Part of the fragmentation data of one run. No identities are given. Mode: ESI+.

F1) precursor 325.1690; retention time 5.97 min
strong (>30%): 124.113 152.104 152.114
medium (5-30%): 55.057 79.054 82.072 83.083 83.089 100.115 107.082 119.087 124.107 125.101 128.151 164.113 172.106 189.076 204.089 255.102 269.083 292.070 293.077

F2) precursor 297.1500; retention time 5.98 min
strong (>30%): 121.066 161.061 211.112
medium (5-30%): 93.070 103.056 103.063 118.045 118.073 121.101 133.062 133.069 145.067 155.093 169.098 169.108 212.115 223.112 239.144 241.131 251.172 262.120 270.132

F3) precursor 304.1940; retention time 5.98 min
strong (>30%): 177.126 194.155 276.234
medium (5-30%): 81.072 107.085 125.024 134.100 135.120 136.113 141.065 148.083 149.136 159.117 171.119 178.096 178.136 185.097 217.090 250.087 277.236 277.251 286.178

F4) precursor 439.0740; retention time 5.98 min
strong (>30%): 112.113 193.050 254.209 291.084 395.268
medium (5-30%): 96.083 112.120 113.123 141.081 149.023 150.024 194.053 195.193 207.069 247.061 251.089 268.235 280.208 291.097 292.089 358.211 396.284

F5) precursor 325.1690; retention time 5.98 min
strong (>30%): 124.114 152.108
medium (5-30%): 70.070 81.072 83.087 91.057 95.054 100.112 101.122 107.086 125.097 135.091 139.076 152.098 153.095 167.006 204.101 207.104 237.089 278.068 281.168 307.193

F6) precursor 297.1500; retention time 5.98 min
strong (>30%): 121.070 133.072 161.059 161.065 211.110
medium (5-30%): 87.051 91.056 93.073 103.060 109.105 121.061 133.062 139.013 159.112 178.077 181.110 206.121 212.121 227.109 237.096 264.151 269.154

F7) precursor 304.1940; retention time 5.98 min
strong (>30%): 194.157 276.231
medium (5-30%): 92.067 96.065 105.069 107.086 121.069 133.101 134.097 135.118 141.068 149.133 152.150 157.125 159.123 162.991 169.108 205.145 222.177 227.191 277.245 287.187

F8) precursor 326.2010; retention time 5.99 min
strong (>30%): 124.111 152.110
medium (5-30%): 79.053 97.067 97.105 100.114 105.038 107.081 107.087 121.107 125.094 125.099 134.039 153.112 155.061 175.153 211.099
weak (<5%): 67.057 98.101 125.115 241.080 254.134

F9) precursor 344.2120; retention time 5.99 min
strong (>30%): 124.113 152.107
medium (5-30%): 79.057 107.089 153.112 197.096 283.168 344.216
weak (<5%): 283.182

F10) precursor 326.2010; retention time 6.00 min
strong (>30%): 83.089 114.096 124.115 152.108
medium (5-30%): 79.052 79.060 97.106 107.083 128.068 153.110 171.125 218.126 222.080 224.201 225.131 226.227 227.116 227.141 228.208 241.091 244.133 281.163

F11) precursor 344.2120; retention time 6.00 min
strong (>30%): 124.111 152.108
medium (5-30%): 100.121 124.118 135.075 153.113 283.164 283.180 298.153
weak (<5%): 83.086 98.098 109.101 125.101 170.120 284.183

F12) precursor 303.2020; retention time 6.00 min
strong (>30%): 91.054 93.071 95.084 105.072 107.082 107.090 111.086 117.069 119.086 121.103 131.083 133.101 143.090 145.104 147.116 157.103 159.121 171.118 173.133 185.133 225.166 227.182

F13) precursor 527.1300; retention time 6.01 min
strong (>30%): 149.022 265.107 281.103
medium (5-30%): 189.062 207.056 207.066 245.045 263.047 266.116 287.087 303.082 321.093
weak (<5%): 446.267

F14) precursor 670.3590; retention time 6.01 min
strong (>30%): 652.347

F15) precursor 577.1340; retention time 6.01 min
strong (>30%): 149.025 207.067 229.050 265.102 265.115
medium (5-30%): 150.036 157.051 179.034 189.060 215.098 215.108 244.159 266.109 385.084 390.990 403.105 411.050 421.115 429.063 461.154 488.291 530.386

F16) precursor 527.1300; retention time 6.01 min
strong (>30%): 149.023 207.066 265.109 281.103 303.091
medium (5-30%): 112.115 223.060 264.055 266.113 282.104 282.118 287.090 321.092 469.115
weak (<5%): 156.105 165.018 184.132 184.147 189.053 247.054 395.830 469.100

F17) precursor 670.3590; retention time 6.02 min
strong (>30%): 405.183

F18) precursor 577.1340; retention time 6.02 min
strong (>30%): 179.035 207.066 229.051 265.102 265.112 411.037
medium (5-30%): 149.030 167.028 171.011 204.984 207.052 215.098 225.078 266.122 278.155 353.014 403.102 421.118 435.226 461.141 479.156 559.180

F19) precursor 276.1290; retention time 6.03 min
strong (>30%): 145.029 177.057
medium (5-30%): 117.030 117.038 178.063 194.085
weak (<5%): 146.028

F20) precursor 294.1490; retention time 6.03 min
strong (>30%): 236.110 278.155 279.161
medium (5-30%): 250.117 250.127 251.129 252.143 262.134 280.098 280.158 280.170
weak (<5%): 223.099 224.102 251.139

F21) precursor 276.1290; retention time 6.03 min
strong (>30%): 145.029 177.055
medium (5-30%): 117.033 178.063
weak (<5%): 91.058 149.064

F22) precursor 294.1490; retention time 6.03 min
strong (>30%): 278.155 279.162 280.097
medium (5-30%): 146.061 236.109 237.106 250.125 251.126 251.137 280.163 280.176
weak (<5%): 212.105 238.124 252.138 262.136

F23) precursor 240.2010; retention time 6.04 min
strong (>30%): 158.154
medium (5-30%): 67.055 81.069 81.074 83.087 95.090 123.120 159.156 196.116 197.117 210.123 210.134 224.143 225.155
weak (<5%): 71.049 140.149 184.112 211.136

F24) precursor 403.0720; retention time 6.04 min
strong (>30%): 229.051 331.204 331.219
medium (5-30%): 114.093 135.083 138.131 149.021 157.089 187.110 191.074 197.040 207.070 209.163 237.033 237.067 247.067 265.106 281.148 286.155 321.218 326.275 332.230

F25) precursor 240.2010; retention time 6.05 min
strong (>30%): 81.072 158.155
medium (5-30%): 67.056 79.055 83.085 128.143 159.159 196.115 197.122 210.131 211.136 224.140 225.152
weak (<5%): 55.054 83.093 123.118 140.142

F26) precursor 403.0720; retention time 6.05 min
strong (>30%): 149.028 331.216
medium (5-30%): 83.088 114.091 123.089 149.015 157.049 170.127 179.032 205.079 207.066 215.082 231.156 247.054 247.067 264.173 265.115 321.133 332.221 346.131 367.186 367.203

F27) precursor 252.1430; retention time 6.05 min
strong (>30%): 222.134 236.145 237.150
medium (5-30%): 105.074 113.075 168.092 170.102 190.138 193.085 196.119 209.125 211.126 223.085 223.124 223.133 223.144 224.127 224.143 236.156 238.163 250.150
weak (<5%): 174.098

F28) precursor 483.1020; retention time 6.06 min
strong (>30%): 149.024 193.050 237.077 251.092
medium (5-30%): 207.066 252.100
weak (<5%): 238.079 273.073 277.066

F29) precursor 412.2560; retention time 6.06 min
strong (>30%): 189.091 199.113 267.183 285.182 394.275
medium (5-30%): 112.111 114.090 115.075 149.024 215.118 231.106 254.210 267.169 269.160 285.197 286.189 295.169 312.199 313.178 324.171 355.080 395.279

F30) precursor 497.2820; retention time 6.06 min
strong (>30%): 114.092 149.022 207.064 247.092 265.104
medium (5-30%): 100.113 128.074 133.088 149.033 189.058 208.067 210.147 210.159 211.186 266.211 268.213 277.074 325.266 333.268 397.313 479.091 479.280

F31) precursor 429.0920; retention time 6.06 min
strong (>30%): 149.024
medium (5-30%): 189.057 205.047 205.057 207.067 297.041 355.083

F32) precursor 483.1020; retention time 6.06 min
strong (>30%): 149.024 193.050 237.078 251.091
medium (5-30%): 252.096 273.074 425.089
weak (<5%): 277.071

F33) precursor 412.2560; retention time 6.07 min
strong (>30%): 149.024 189.092 269.154 285.185 394.263 394.280
medium (5-30%): 100.112 114.092 115.076 150.028 156.065 163.082 187.002 190.092 199.115 215.106 267.174 286.192 295.167 297.042 330.207 395.274

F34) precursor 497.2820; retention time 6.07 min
strong (>30%): 114.091 149.023 189.057 207.066 265.108
medium (5-30%): 89.058 100.109 196.171 209.163 210.149 220.186 225.125 228.161 247.095 266.215 283.236 324.765 333.266 359.786 393.208 397.313 435.338

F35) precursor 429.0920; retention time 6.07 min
strong (>30%): 149.025
medium (5-30%): 127.946 189.055 205.052 207.066 297.041 355.088
weak (<5%): 189.069 205.042 412.226

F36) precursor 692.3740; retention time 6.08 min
strong (>30%): 114.100 207.070 387.295 545.249 578.805 607.274 635.130

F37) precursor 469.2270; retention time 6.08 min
strong (>30%): 99.044 114.090 147.118 171.066 171.075 184.080 227.139 229.053 240.165 266.189 294.176 296.252 307.188 312.191 314.230 364.211 365.169 385.141 388.117

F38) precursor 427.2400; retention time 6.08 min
strong (>30%): 142.125 238.221 242.212
medium (5-30%): 112.112 112.124 114.090 149.027 150.034 157.109 242.229 257.720 269.147 310.237 314.230 345.150 346.138 346.175 361.314 374.301 391.322 409.231 410.305

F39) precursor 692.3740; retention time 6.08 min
strong (>30%): 309.192 353.103 425.190 477.978 487.744 511.263 524.670 531.993 569.307 594.318 600.255 605.441

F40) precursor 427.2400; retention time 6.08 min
strong (>30%): 95.089 142.121 142.129 149.030 213.095 242.212 346.148 410.190
medium (5-30%): 100.116 112.111 114.099 209.202 210.146 230.981 238.219 247.187 264.181 293.186 310.247 311.171 345.182 345.238

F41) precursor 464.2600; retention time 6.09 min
strong (>30%): 121.066 165.094
medium (5-30%): 89.062 105.075 122.065 133.088 133.098 147.083 149.026 177.115 210.128 353.231 353.242 365.225 424.222
weak (<5%): 89.056 119.048 256.178 281.142 311.664 423.199 424.192

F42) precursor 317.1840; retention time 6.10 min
strong (>30%): 235.147
medium (5-30%): 129.073 135.053 135.091 159.083 159.120 160.121 171.120 172.118 183.110 185.096 195.128 203.105 211.164 213.132 217.134 230.157 236.152 287.205 299.205 300.229 317.182

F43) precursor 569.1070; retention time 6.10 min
strong (>30%): 207.066 229.048
medium (5-30%): 207.077 208.075 229.061 230.057 246.137 265.106 317.064 375.116 376.112
weak (<5%): 100.118 149.027 255.089 363.061 375.097 421.100 421.116 560.292

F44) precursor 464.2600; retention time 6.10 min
strong (>30%): 121.064
medium (5-30%): 89.061 93.073 109.066 112.112 122.068 133.089 147.079 149.025 165.091 207.068 227.177 243.052 280.144 282.250 300.177 317.163 353.209 353.232 401.197 408.205 464.258

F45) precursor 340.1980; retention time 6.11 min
strong (>30%): 103.055 105.068 129.121 164.075 175.025 176.082 182.160 198.147 213.146 216.113 217.112 223.108 228.997 240.113 249.137 258.056 259.155 300.184 311.041 320.128 322.222 323.223

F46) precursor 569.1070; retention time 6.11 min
strong (>30%): 229.047
medium (5-30%): 149.023 207.061 207.069 230.054 265.111 317.060 317.075 363.076 375.105 421.114 459.237
weak (<5%): 385.298 510.235

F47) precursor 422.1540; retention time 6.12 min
strong (>30%): 149.024 207.067
medium (5-30%): 98.025 170.126 180.105
weak (<5%): 170.114 198.114

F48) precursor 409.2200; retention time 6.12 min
strong (>30%): 369.167
weak (<5%): 280.203 363.246

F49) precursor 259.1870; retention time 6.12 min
strong (>30%): 95.063 177.142
medium (5-30%): 68.049 83.087 95.056 95.068 129.069 150.124 150.131 178.143
weak (<5%): 143.083 172.973 219.163 245.125

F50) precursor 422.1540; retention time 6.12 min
strong (>30%): 149.024 207.066
medium (5-30%): 98.024 150.028 180.103
weak (<5%): 170.119 198.110 208.068

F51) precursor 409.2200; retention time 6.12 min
strong (>30%): 369.167
weak (<5%): 280.200

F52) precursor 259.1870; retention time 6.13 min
strong (>30%): 95.063 177.140
medium (5-30%): 68.048 78.044 121.102 136.942 150.121 150.130 157.096 178.142 216.098 230.199 245.117
weak (<5%): 91.059 129.081 147.080 158.080 171.118 187.133 198.075 231.091 242.192

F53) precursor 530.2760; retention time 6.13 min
strong (>30%): 406.664

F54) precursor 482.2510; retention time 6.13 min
strong (>30%): 112.120 114.091 133.086 144.079 166.094 177.112 353.244 464.256 465.258
medium (5-30%): 105.035 182.160 188.104 229.062 231.179 277.069 297.910 324.758 411.206

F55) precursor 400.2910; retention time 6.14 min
strong (>30%): 112.109 112.115 142.124 259.208 318.107
medium (5-30%): 105.076 123.115 145.101 145.111 149.024 157.103 159.115 201.168 207.072 318.123 318.250 319.121 319.143 348.298 382.117 382.162 382.317

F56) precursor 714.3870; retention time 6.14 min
strong (>30%): 112.116 170.128 187.109 295.160 333.205 363.170 424.174 477.237 540.093 546.277 589.303 622.960 643.447 652.361 658.984 671.342 693.876 696.280 696.363 696.451 697.275 704.987

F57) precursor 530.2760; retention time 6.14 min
strong (>30%): 265.109 415.801

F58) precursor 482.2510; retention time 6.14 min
strong (>30%): 89.063 112.112 114.091 127.083 131.096 133.086 144.079 149.024 166.089 177.114 184.137 196.173 207.070 211.126 284.104 302.746 317.204 335.214 335.227 353.226 464.269

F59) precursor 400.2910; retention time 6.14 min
strong (>30%): 112.111 207.064 229.047 259.209 318.113 318.127 318.239 318.252
medium (5-30%): 127.079 142.119 145.095 149.018 149.027 149.033 163.038 271.109 274.133 282.101 300.104 319.121 329.207 366.313

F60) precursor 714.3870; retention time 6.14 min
strong (>30%): 714.396
weak (<5%): 195.069 207.077 294.071 340.094 387.993 407.128 433.490 455.258 523.148 545.067 576.719 579.294 588.186 599.935 607.253 614.433 637.207 662.395 666.270 697.245 708.358

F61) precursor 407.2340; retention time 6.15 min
strong (>30%): 282.089 389.232
medium (5-30%): 96.085 100.111 114.091 114.099 172.160 193.046 196.167 204.194 207.070 212.213 222.110 229.066 231.239 291.180 325.197 326.081 343.307 349.210 389.204 390.222

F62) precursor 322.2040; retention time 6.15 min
strong (>30%): 290.213
medium (5-30%): 112.055 124.075 136.077 149.020 179.021 183.116 188.091 196.092 200.176 204.054 208.117 211.049 215.053 222.067 222.149 251.121 262.210 262.221 277.192 291.207
weak (<5%): 204.040

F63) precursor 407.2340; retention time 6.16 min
strong (>30%): 114.091 132.112 149.021 155.126 276.726 282.093 322.254 349.196 367.119 367.155 389.228
medium (5-30%): 113.093 131.090 173.061 196.169 230.082 255.134 263.178 282.081 292.189 326.076 367.137

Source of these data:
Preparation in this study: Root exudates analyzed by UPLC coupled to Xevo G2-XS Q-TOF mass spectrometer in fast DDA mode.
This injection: run type: pooled QC
Study: CoverCrop RootExudates LCMS/MS DDA
